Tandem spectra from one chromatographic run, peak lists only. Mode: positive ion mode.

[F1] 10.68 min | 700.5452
  632.5542 1000
  698.4432 763
  698.9528 740
  387.2541 493
  633.5676 464
  629.4546 461
  87.0415 325
  417.2603 302
  697.4487 253
  697.5430 230
  697.6315 227
  496.3312 221
  700.5469 218
  698.5303 214
  305.8781 211
  698.5800 208
  309.2801 205
  306.2079 201
  493.8451 192
  313.1992 185
  389.2312 182
  157.1209 172
  337.1015 172
  505.3350 166
  388.2654 156
  679.4579 146
  291.2165 143
  359.2344 143
  621.4156 140
  117.0915 136
  409.2691 133
  655.5344 133
  385.2692 130

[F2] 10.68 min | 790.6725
  309.2792 1000
  790.6771 682
  310.2828 276
  787.5927 272
  786.5287 183
  788.6010 165
  787.0414 141
  747.4800 126
  187.0317 122
  788.5257 101
  99.0796 99
  353.3026 90
  285.2032 89
  117.0960 83
  87.0431 81
  101.0961 78
  788.1747 74
  186.1267 70
  554.8670 62
  788.4893 61
  509.3324 59
  679.4540 59
  513.3737 56
  101.0710 53
  652.9786 52
  788.8752 52
  291.2147 51
  271.2636 50
  719.6014 50
  158.1257 48
  787.2327 48
  215.1494 46
  363.2316 45
  467.3104 45
  740.4985 45

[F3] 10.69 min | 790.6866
  309.2806 1000
  787.5935 260
  787.0363 192
  787.5619 184
  187.0382 157
  786.5359 154
  788.5947 134
  310.2832 108
  788.5120 80
  124.0883 72
  788.8907 71
  747.5117 69
  188.0365 64
  445.2330 64
  788.1987 64
  99.0784 50
  427.2918 48
  718.6036 48
  563.3789 47
  769.5261 45
  719.5904 44
  380.2448 43
  117.0889 42
  438.2914 42
  379.2462 40
  505.3323 38
  513.3793 38
  197.1264 37
  216.9268 37
  763.5150 37
  253.8473 36
  737.5051 36
  226.9543 35
  123.0548 34
  734.7635 34

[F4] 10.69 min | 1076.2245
  1076.2302 1000
  1073.7478 156
  1073.2498 149
  1074.2621 146
  87.0450 121
  1052.7272 68
  331.2302 41
  203.1381 39
  81.0334 38
  1011.1625 35
  159.1442 34
  1074.6989 34
  1073.9105 31
  257.0165 30
  608.9007 30
  867.6830 30
  384.2734 29
  681.4299 29
  815.4998 27
  994.0665 27
  1053.2260 27
  215.1662 26
  647.4060 26
  473.2752 25
  738.0449 25
  870.3490 25
  929.7132 25
  998.6722 25
  1072.4817 25
  233.1801 24
  487.3316 24
  650.4023 24
  966.6783 24
  997.1981 24
  1038.8976 24
  1053.6912 24

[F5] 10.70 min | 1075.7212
  1075.7249 1000
  1073.2394 287
  1073.7400 182
  87.0421 51
  1053.2643 40
  1073.8257 40
  255.1564 39
  203.1302 32
  475.2842 30
  200.1216 27
  99.0808 27
  1073.4999 26
  1071.2568 25
  279.1896 23
  1053.7443 20
  272.1634 19
  724.8928 19
  461.3008 19
  720.5071 19
  1052.7023 19
  175.1355 18
  158.9528 18
  335.1971 18
  349.4019 18
  908.9500 18
  299.0571 17
  962.6133 17
  1053.6787 17
  1074.0100 17
  145.0833 17
  213.1136 17
  1071.4888 17
  1073.9667 17

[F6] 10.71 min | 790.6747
  309.2788 1000
  790.6801 665
  787.6007 274
  787.0349 231
  788.6050 225
  310.2825 171
  787.5404 162
  786.5574 139
  99.0796 110
  187.0408 106
  788.6848 94
  788.0679 86
  117.0914 81
  409.2747 80
  788.8785 77
  788.5490 75
  467.8032 71
  456.8338 66
  641.9357 63
  101.0729 62
  621.4202 62
  747.4874 62
  525.8586 61
  789.0541 59
  563.3696 58
  505.3247 57
  137.1106 54
  325.2151 54
  389.2400 54
  787.9760 53
  475.2422 52
  719.5964 52
  737.5097 50
  480.3257 49
  612.4073 49
  788.0249 49

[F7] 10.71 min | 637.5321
  637.5349 1000
  101.0717 207
  635.5273 204
  635.4354 152
  635.4797 150
  634.5986 124
  283.2660 121
  244.1623 109
  634.4971 109
  226.9531 97
  554.3821 95
  500.9863 90
  133.1022 88
  141.0944 83
  258.1673 78
  491.0464 74
  294.1351 71
  311.1955 71
  264.2092 69
  365.1077 69
  634.0944 69
  635.6352 69
  137.0985 67
  570.3291 67
  132.9847 62
  241.1913 62
  85.0660 59
  573.0047 59
  635.2366 59
  436.9786 57
  469.0824 57
  225.1095 55
  343.0710 55
  634.4218 55
  280.1315 52
  295.1969 52

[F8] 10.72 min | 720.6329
  283.2619 1000
  720.6305 424
  87.0434 195
  718.5861 192
  284.2659 137
  717.5746 75
  81.0340 66
  101.0722 65
  229.1421 65
  257.1673 65
  707.4546 63
  717.5187 57
  316.2014 56
  709.4786 52
  206.1413 51
  117.0888 50
  685.4340 50
  186.1299 49
  115.0767 46
  315.1971 45

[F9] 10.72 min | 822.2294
  822.2258 1000
  820.5749 299
  820.2347 238
  803.2217 210
  751.5615 161
  87.0439 140
  802.8795 128
  101.0688 94
  806.2394 92
  819.6130 90
  819.9012 83
  803.5380 81
  818.2329 81
  495.3109 77
  319.2079 70
  316.2196 66
  117.0924 62
  819.2265 62
  235.1711 60
  820.1154 58
  99.0784 55
  325.2200 54
  801.4730 48
  818.5728 48
  797.5417 47
  233.1786 46
  734.5441 45
  807.1988 42

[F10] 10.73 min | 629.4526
  629.4491 1000
  233.0770 658
  627.4895 125
  283.2635 108
  215.1874 69
  626.4129 65
  397.3767 61
  585.3900 57
  245.0898 52
  285.2625 51
  343.2225 47
  471.3220 47
  229.1370 46
  175.1461 42
  398.3758 42
  117.0920 40
  559.4700 40
  215.1440 39
  621.4412 39
  305.0697 38
  183.1006 36
  238.0522 36
  550.9957 36
  133.1033 35
  611.0080 34
  316.1943 33
  335.2993 33
  573.4936 33
  173.1331 31
  287.1251 31

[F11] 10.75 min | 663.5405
  463.3533 1000
  661.4448 643
  311.2981 603
  661.5625 452
  629.4745 389
  339.2552 349
  309.2863 333
  215.1381 294
  244.1725 270
  660.5450 270
  531.3235 254
  101.0724 238
  233.0683 230
  267.1241 230
  307.2647 230
  133.0997 222
  87.0429 214
  138.0291 214
  150.1286 206
  157.1206 206
  273.2086 206
  264.1783 199
  283.2592 199
  623.0059 199
  90.9768 190
  158.9631 190
  285.2825 190
  323.0829 190

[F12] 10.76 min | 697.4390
  629.4512 1000
  697.4403 815
  233.0750 616
  630.4576 404
  695.4601 199
  695.5385 183
  255.0539 153
  309.2788 120
  632.5482 108
  693.5786 104
  383.2083 99
  695.6785 99
  560.5452 90
  693.9408 90
  425.2180 86
  632.4551 86
  234.0815 79
  662.0600 79
  174.1199 77
  255.0181 74
  631.4702 74
  325.2073 68
  582.9186 68
  156.9843 65
  186.1218 65
  415.2855 65
  629.3810 65
  679.5477 65
  695.3947 65

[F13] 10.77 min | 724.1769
  283.2638 1000
  87.0442 389
  685.4364 372
  720.6395 362
  721.6339 316
  686.4314 262
  722.6375 260
  724.1840 237
  284.2666 230
  721.5647 215
  722.5844 210
  175.1352 206
  200.1228 188
  229.1438 169
  720.9806 147
  722.1734 122
  721.4700 118
  258.1659 108
  721.5115 107
  211.0989 100
  417.2467 95

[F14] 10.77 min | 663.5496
  663.5554 1000
  661.5588 125
  661.4608 120
  661.5013 119
  629.4554 89
  309.2784 73
  463.3575 69
  661.4160 62
  311.2940 54
  81.0316 53
  233.0768 52
  365.1163 46
  351.2005 44
  660.4945 41
  161.1337 40
  201.1676 40
  347.2309 40
  630.4697 39
  101.0727 37
  660.5328 37
  396.2595 35
  660.5634 35
  283.0571 34
  327.1834 34
  452.2818 34
  235.1613 33
  113.0567 31
  650.9283 31
  226.9540 30
  327.0705 30
  80.9463 29
  139.1132 29
  323.1815 29
  629.3575 29

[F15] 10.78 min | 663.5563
  663.5549 1000
  661.5283 80
  660.5186 71
  309.2805 69
  311.2827 46
  661.7606 39
  661.4111 37
  660.5885 34
  438.2940 32
  87.0437 31
  320.1862 28
  283.2641 27
  158.9655 24
  267.1203 24
  574.9551 22
  464.3539 21
  653.5626 21
  313.2600 20
  353.4229 20
  90.0629 20
  133.0950 20
  313.9222 20
  495.2037 19
  580.8084 18
  629.4607 18
  524.3475 18
  593.3430 18
  629.4241 18
  278.2795 17
  485.2558 17

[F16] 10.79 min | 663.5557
  663.5544 1000
  661.5354 77
  661.4873 76
  661.4611 69
  661.7923 43
  661.9536 40
  629.4529 35
  463.3514 33
  311.2888 29
  660.5336 27
  365.1479 26
  660.5928 25
  309.2867 24
  310.2895 24
  660.6331 20
  334.1839 19
  338.8965 19
  505.3448 18
  87.0444 18
  200.1216 18
  296.2003 18
  335.2243 18
  607.3948 17
  454.2561 16
  215.1574 16

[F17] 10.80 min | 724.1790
  283.2651 1000
  685.4324 607
  720.6357 385
  87.0432 310
  686.4420 310
  284.2675 206
  721.6400 181
  244.1641 137
  722.6394 134
  258.1663 129
  722.5106 122
  721.8452 117
  721.5459 111
  721.5926 103
  233.1752 99
  720.4940 99
  721.4666 96
  721.5078 90
  81.0320 86

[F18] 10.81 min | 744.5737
  676.5833 1000
  309.2793 908
  677.5927 637
  741.5674 248
  742.5815 143
  725.1367 139
  741.5047 139
  401.2284 132
  741.1635 116
  744.5691 102
  740.8510 84
  741.6332 83
  403.2453 81
  310.2797 80
  742.5144 80
  725.4866 73
  742.8292 71
  741.9833 70
  478.3908 64
  740.5237 63
  740.6385 62
  337.1000 60
  293.1053 50
  741.8217 50
  701.4786 49
  738.5027 49
  85.0921 48
  726.1732 48
  200.1206 46
  257.1156 46
  360.2444 45
  720.4724 45

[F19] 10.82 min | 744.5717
  676.5852 1000
  677.5884 571
  309.2765 409
  740.8317 208
  725.8364 196
  741.5670 184
  742.5312 157
  741.6182 144
  744.5735 127
  678.5936 105
  741.5106 103
  742.5892 103
  310.2883 101
  397.3822 100
  698.5809 98
  725.1580 96
  677.5233 95
  401.2267 90
  724.8163 90
  699.5662 88
  349.1948 84
  725.4971 81
  740.5068 81
  742.8502 78
  741.8851 76
  679.6024 74
  705.8195 73
  680.7285 71
  337.1104 69
  402.2374 64
  446.2947 64
  175.1328 62

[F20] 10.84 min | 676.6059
  283.2632 1000
  365.1360 895
  676.6039 586
  337.1060 323
  284.2638 282
  366.1374 156
  673.5300 81
  631.4063 78
  233.1780 54
  319.1823 47
  477.3748 44
  673.4638 43
  307.7031 42
  206.1415 42
  338.1049 42
  674.4523 41
  663.4548 40
  585.4219 38
  425.3136 36
  672.4443 36
  75.0428 34
  231.1803 33
  313.1096 33
  641.5502 33
  285.2640 33
  289.9450 33
  659.5583 33
  127.1505 32
  473.3189 32

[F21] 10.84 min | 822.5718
  822.5676 1000
  820.5723 313
  820.9119 218
  819.8929 124
  87.0452 112
  820.2330 88
  117.0887 73
  818.8959 71
  819.6481 66
  213.1142 60
  815.2476 59
  583.3947 54
  819.6006 53
  821.0527 48
  525.8551 47
  554.8887 47
  803.2198 43
  818.5777 42
  802.8871 41
  737.5051 41
  496.3210 40
  331.2225 39
  438.2802 39
  792.2527 39
  226.9502 38
  554.3630 38
  740.6429 38
  803.5752 38

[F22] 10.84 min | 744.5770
  676.5858 1000
  309.2769 573
  677.5889 449
  310.2861 210
  742.4987 202
  725.8318 201
  742.5563 156
  741.1974 112
  741.5923 108
  726.1647 92
  698.5748 89
  740.5055 89
  725.4727 77
  678.6102 75
  401.2282 69
  457.3225 68
  333.1983 67
  742.7952 65
  742.8608 65
  709.4944 63
  316.7214 59
  447.3078 59
  741.5222 58
  403.2409 54
  726.4924 51
  740.8071 51
  711.9600 50
  726.0153 50
  615.9733 49
  677.4164 46
  667.0308 45
  732.0027 44
  742.0009 44

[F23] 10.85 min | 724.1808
  283.2648 1000
  685.4376 372
  720.6316 350
  721.6266 340
  724.1799 322
  87.0433 267
  233.1758 198
  284.2666 194
  229.1460 174
  469.3454 168
  267.1827 158
  686.4423 156
  721.4849 154
  385.2312 148
  81.0329 146
  302.2095 146
  117.0891 142
  722.5638 142
  718.1774 138
  722.6290 138
  662.4456 126
  621.4172 125
  287.1943 123
  505.3321 123
  679.4490 119
  329.1850 117
  699.0814 115

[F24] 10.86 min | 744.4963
  309.2776 1000
  744.4977 755
  676.5760 478
  725.4921 383
  742.5612 324
  741.5519 245
  742.5115 231
  741.5049 219
  742.8450 196
  740.5073 192
  740.8340 186
  677.6042 156
  725.8322 152
  310.2777 121
  741.1785 119
  740.6027 101
  81.0314 97
  310.2993 93
  726.1263 93
  401.2357 91
  423.7859 89
  387.2606 85
  127.1543 83
  742.9768 83
  605.2085 81
  117.0896 77
  309.2350 77
  243.1545 75
  456.3217 73
  463.3618 73
  203.1339 71
  252.9874 71

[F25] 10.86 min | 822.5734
  822.5687 1000
  820.9100 235
  820.5814 199
  819.9131 74
  87.0441 48
  820.2391 47
  795.5513 45
  818.9156 40
  821.0551 40
  818.8889 38
  157.1045 35
  819.5977 35
  505.3409 29
  460.6525 28
  525.3494 28
  818.5717 28
  175.1334 26
  786.0151 26
  820.4758 26
  267.1784 26
  364.2489 25
  820.6803 25
  344.9013 25
  612.4101 24
  679.4594 24
  797.5319 24
  797.8458 24
  820.9841 24
  117.0932 23
  815.2238 23

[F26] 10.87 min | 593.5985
  310.3118 1000
  593.5934 614
  311.3136 395
  309.3259 210
  327.3358 178
  312.3194 96
  328.3419 84
  591.3768 67
  282.2795 65
  590.3897 58
  425.2141 52
  124.0728 47
  591.4774 47
  456.3390 45
  242.7450 44
  131.0875 42
  590.4468 41
  428.2749 39
  590.8526 39
  388.8431 35
  348.0719 33
  577.5866 32
  164.9811 31
  219.0009 31
  226.9561 31
  338.3397 31
  511.9562 31
  189.8686 29
  204.0601 29
  296.2010 29
  513.0057 29
  511.2918 28
  590.4960 28
  211.1350 26
  218.9158 26
  281.2963 26

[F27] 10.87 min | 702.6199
  309.2788 1000
  365.1333 533
  699.9854 428
  698.9625 348
  310.2849 277
  699.4653 228
  699.5504 178
  359.2195 124
  361.2285 112
  700.5339 109
  322.2239 93
  632.5090 90
  681.6071 90
  685.5917 75
  700.5950 75
  387.2468 58
  690.8232 56
  700.9868 56

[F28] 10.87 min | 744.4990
  744.4944 1000
  676.5857 715
  309.2777 634
  677.5933 329
  742.8283 317
  742.5345 278
  725.8336 250
  741.5667 246
  725.5153 237
  740.8303 232
  741.5154 212
  87.0424 170
  726.1663 168
  740.6354 168
  287.1885 166
  741.2473 161
  335.2183 136
  726.5054 133
  310.2777 129
  675.2859 117
  403.2433 110
  740.5115 110
  676.5065 108
  338.1202 101
  427.2121 99
  713.6695 97

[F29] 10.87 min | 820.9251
  820.9300 1000
  817.6068 969
  117.0925 812
  99.0843 664
  818.5488 656
  815.2421 640
  525.3631 633
  819.2613 586
  467.3076 484
  496.3435 484
  612.4057 469
  818.8961 461
  157.1198 437
  806.8793 437
  815.9075 437
  679.4471 430
  438.2831 422
  751.6499 422
  817.3746 414
  439.2903 406
  539.8565 406
  563.4034 406
  613.4067 406
  797.7022 398
  227.1372 390
  815.3180 390
  447.2970 383
  817.5623 375

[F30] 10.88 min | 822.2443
  822.2371 1000
  820.5695 205
  554.3706 106
  583.3964 87
  325.2200 84
  615.5792 82
  496.3305 80
  820.6445 73
  818.9064 71
  496.8215 70
  679.4785 67
  795.5532 65
  819.6089 65
  283.2609 59
  622.4220 55
  117.0886 53
  233.1765 49
  819.2596 48
  786.5386 46
  99.0796 45
  295.8566 45
  467.8151 45
  820.2338 42
  803.5529 41
  632.4521 40
  661.4556 40
  815.5669 40
  621.4155 37
  175.1342 36
  818.5901 36
  568.4405 35
  795.5113 35
  819.6700 35
  579.8328 34
  803.2161 34

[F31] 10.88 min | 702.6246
  309.2794 1000
  702.6284 507
  365.1356 248
  700.4759 181
  699.9807 177
  699.5531 161
  699.4731 149
  361.2383 135
  698.9281 121
  310.2823 104
  700.5373 93
  101.0694 85
  700.5795 75
  362.2420 70
  681.6013 70
  337.1132 59
  615.5557 56
  414.2751 47
  656.6981 45
  377.3340 43
  625.9846 43
  296.9481 42
  417.2647 42
  698.7986 42
  87.0444 41
  111.0828 41
  631.3629 41

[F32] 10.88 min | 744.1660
  309.2805 1000
  744.1681 885
  676.5859 467
  741.5773 409
  742.4963 309
  310.2793 265
  740.5021 239
  740.5841 220
  287.1869 165
  725.4901 157
  741.1796 157
  726.1658 154
  401.2337 130
  740.8740 124
  742.5500 117
  724.8180 113
  452.2964 111
  725.8516 111
  701.4832 102
  559.3378 91
  157.1145 89
  387.2563 87
  429.2719 87
  705.8364 87
  441.3652 85
  200.1126 83

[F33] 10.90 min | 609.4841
  609.4874 1000
  327.2267 864
  164.9203 120
  606.5394 91
  589.3974 80
  244.1602 73
  328.2317 73
  316.2041 70
  90.9750 68
  330.2492 68
  298.9933 66
  431.2686 66
  607.3954 66
  199.1139 64
  256.1091 64
  298.3428 64
  588.4066 64
  87.0433 61
  488.4182 61
  255.2297 59
  607.5242 55
  342.7251 52
  404.9136 52
  605.4958 52
  607.4608 52
  268.1592 50
  469.9912 50

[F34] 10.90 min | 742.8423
  309.2784 1000
  739.6006 485
  676.5848 429
  740.5162 429
  740.6117 406
  337.1031 374
  740.1848 328
  740.1597 315
  740.8557 312
  741.1754 275
  87.0423 252
  319.2085 236
  742.8379 223
  455.3007 203
  310.2849 197
  117.0926 190
  610.4916 180
  423.2760 171
  739.4886 148
  274.9315 131
  425.2114 128
  671.1302 128

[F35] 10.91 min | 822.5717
  822.5690 1000
  820.5677 154
  820.9145 131
  438.2810 42
  117.0888 38
  679.4542 35
  389.2620 33
  563.3879 33
  612.4181 33
  644.4729 32
  737.4968 32
  820.2527 31
  554.3636 31
  818.6846 31
  819.6616 31
  795.5437 30
  271.1499 29
  273.1750 29
  505.3279 28
  818.6281 28
  101.0964 27
  525.3518 27
  89.0632 26
  797.5661 25
  796.5441 25
  821.0487 25
  306.2142 24
  670.4670 24
  297.2849 24
  818.1443 24
  447.3166 23
  783.4827 23
  815.2318 23

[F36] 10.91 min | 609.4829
  609.4822 1000
  327.2280 462
  328.2339 145
  87.0436 91
  606.3928 89
  337.1012 79
  203.1339 62
  164.9195 60
  561.3471 60
  350.2469 58
  196.0791 56
  169.1979 54
  316.2059 54
  166.9168 52
  321.1443 52
  389.2722 52
  438.9901 52
  606.4592 52
  226.9249 48
  327.1925 48
  585.3681 48
  216.9253 46
  337.9813 46
  474.1146 46
  526.3429 46
  328.1691 43
  539.0222 43
  586.5183 43
  599.6531 43
  607.5096 43

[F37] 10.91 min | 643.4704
  233.0765 1000
  643.4632 817
  640.4088 742
  640.9107 419
  641.5470 336
  641.4453 292
  641.9372 220
  640.5438 218
  641.4974 136
  639.5419 127
  95.0843 125
  640.8337 118
  234.0905 116
  333.2035 102
  640.6130 102
  337.1080 98
  641.6270 94
  194.1222 87
  641.2650 82
  554.2813 80
  533.3928 78
  609.4895 78
  641.8951 78
  309.2406 76
  415.9757 71
  599.5143 71
  246.0867 69
  302.1649 69
  307.9457 69
  443.2650 69
  366.1090 67
  350.2248 65
  577.5196 65
  608.8969 65
  233.1796 62
  640.2643 62

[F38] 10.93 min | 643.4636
  643.4681 1000
  233.0781 506
  640.4077 485
  640.9117 464
  641.4110 296
  641.5504 280
  641.9206 247
  640.5527 194
  639.5425 159
  337.0984 136
  333.2019 129
  234.0779 115
  640.6193 106
  158.9650 104
  327.2303 102
  641.2285 99
  641.3369 90
  95.0860 88
  270.9802 81
  309.2748 81
  429.2815 81
  189.1686 79
  117.0851 74
  229.1440 74
  396.9172 72
  554.7839 72
  641.6779 69
  109.0916 67
  132.9832 67
  611.3889 67
  218.1819 65
  301.2065 65
  390.2920 65
  416.9659 65
  320.3048 62
  480.2939 62

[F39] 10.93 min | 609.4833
  327.2259 1000
  609.4781 694
  328.2242 259
  525.7194 244
  309.2901 238
  337.0995 197
  327.1841 187
  273.1870 181
  565.0049 171
  319.2188 166
  226.9419 150
  259.1323 150
  101.0975 140
  200.1236 140
  299.1752 140
  589.3900 135
  606.9253 135
  607.4698 135
  304.9034 130
  174.0098 124
  541.3354 124
  607.9675 124
  210.8800 119
  448.3035 119
  505.3308 119

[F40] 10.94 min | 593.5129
  593.5142 1000
  310.3100 330
  327.3356 123
  311.3152 65
  591.4925 55
  309.3217 54
  101.0665 42
  90.9763 40
  328.3390 38
  282.2829 36
  283.2797 30
  233.1250 26
  177.1187 23
  185.1227 23
  309.0311 23
  328.3026 23
  251.1259 22
  591.0673 22
  311.3475 21
  312.3127 21
  524.3226 21
  552.9669 21
  554.0046 21
  300.3155 20
  308.8509 20
  151.1118 19
  193.8237 19
  280.2661 19
  590.4334 19
  190.9597 18
  181.0567 17
  262.2526 17
  263.2527 17
  455.0562 17
  524.1447 17
  226.9555 16

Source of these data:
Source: Homo sapiens
Mass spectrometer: maXis
Material: feces
Dataset: Danone fermentation study
